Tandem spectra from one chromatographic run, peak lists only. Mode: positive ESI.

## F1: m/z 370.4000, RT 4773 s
> 40 % at m/z 310.2726,329.1629,353.4181.
10–40 % at m/z 133.1188,175.1875,208.2272,227.2610,239.2924,242.1573,282.3411,285.2775,292.3591,295.1627,311.3411,312.3424,327.7071,328.3213.
≤ 10 % at m/z 124.1658,134.1799,185.1747,203.2194,226.2592,234.0961,269.2710,276.2495,284.0854,288.8900,290.9252,296.2017,304.6802,313.3133.

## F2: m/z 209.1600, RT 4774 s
> 40 % at m/z 149.1443,167.1364,191.1652.
10–40 % at m/z 192.1589.
≤ 10 % at m/z 137.1830,167.9683.

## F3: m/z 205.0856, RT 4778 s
> 40 % at m/z 163.1283,163.9547.
10–40 % at m/z 147.1458,188.0844.
≤ 10 % at m/z 119.1467,123.1658,125.8302,143.9915,146.1931.

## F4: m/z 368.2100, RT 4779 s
> 40 % at m/z 350.4183,351.3124.
10–40 % at m/z 308.3561,310.3201.
≤ 10 % at m/z 149.1260,159.1977,179.1161,255.9822,266.2994,269.2713,283.1378,284.2916,285.0556,287.0005,291.2743,295.3149,325.2563,327.3696,333.4150,334.1198,336.3306.

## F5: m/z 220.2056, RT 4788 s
> 40 % at m/z 160.1457,164.1893,178.1818,202.2538.
10–40 % at m/z 94.0225,144.0729,160.9752,166.0701,179.0921.
≤ 10 % at m/z 122.8346,205.2197.

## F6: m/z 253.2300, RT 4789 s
> 40 % at m/z 139.1771,193.2297,211.1753.
10–40 % at m/z 141.1614,169.1091,194.1816,195.1895.
≤ 10 % at m/z 99.1305,112.0450,170.1809,237.2539.

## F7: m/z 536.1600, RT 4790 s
> 40 % at m/z 281.0506,299.0612,415.0357,476.8694.
10–40 % at m/z 149.0446,167.0552,320.9184,344.9754,359.0276,417.8564.
≤ 10 % at m/z 221.0839,223.0632,239.0948,302.9085,322.9144,341.0173,358.8433,433.8508,434.8592,451.8609,476.7580,503.1058.

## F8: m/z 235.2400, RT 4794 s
> 40 % at m/z 138.1685,192.9931.
10–40 % at m/z 175.2273,179.1643,218.1880.
≤ 10 % at m/z 138.8780,191.2391,194.1336.

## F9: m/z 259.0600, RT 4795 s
> 40 % at m/z 162.1506,185.2005.
10–40 % at m/z 145.1359,200.2047,201.1249,203.2612,231.2433.
≤ 10 % at m/z 104.0287,129.1520,141.0273,163.0913,206.2123.

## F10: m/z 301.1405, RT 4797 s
> 40 % at m/z 201.2236,283.1835.
10–40 % at m/z 179.1816,185.1750,244.3027,245.2019,255.2888,264.2525,284.2794,285.9046.
≤ 10 % at m/z 123.9179,135.1227,160.1674,203.0962,228.2214,241.2910,255.9639,256.8806,267.3164,274.3340.

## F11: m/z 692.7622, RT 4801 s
> 40 % at m/z 674.9437,675.9510.
≤ 10 % at m/z 607.4361,632.0359,632.9333,633.6915,634.7708,635.6472,657.6865,662.9543.

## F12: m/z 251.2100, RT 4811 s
> 40 % at m/z 154.1833.
10–40 % at m/z 139.1799,154.8425,179.1804,191.1829,193.2252.
≤ 10 % at m/z 138.1812,191.9393,195.1332,209.2493.

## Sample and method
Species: Homo sapiens
Instrument: LTQ Orbitrap Velos
Time: 48 h
Method: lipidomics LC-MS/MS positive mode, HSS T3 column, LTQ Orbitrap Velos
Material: primary human airway epithelial cells
Treatment: icMERS-CoV infection
Data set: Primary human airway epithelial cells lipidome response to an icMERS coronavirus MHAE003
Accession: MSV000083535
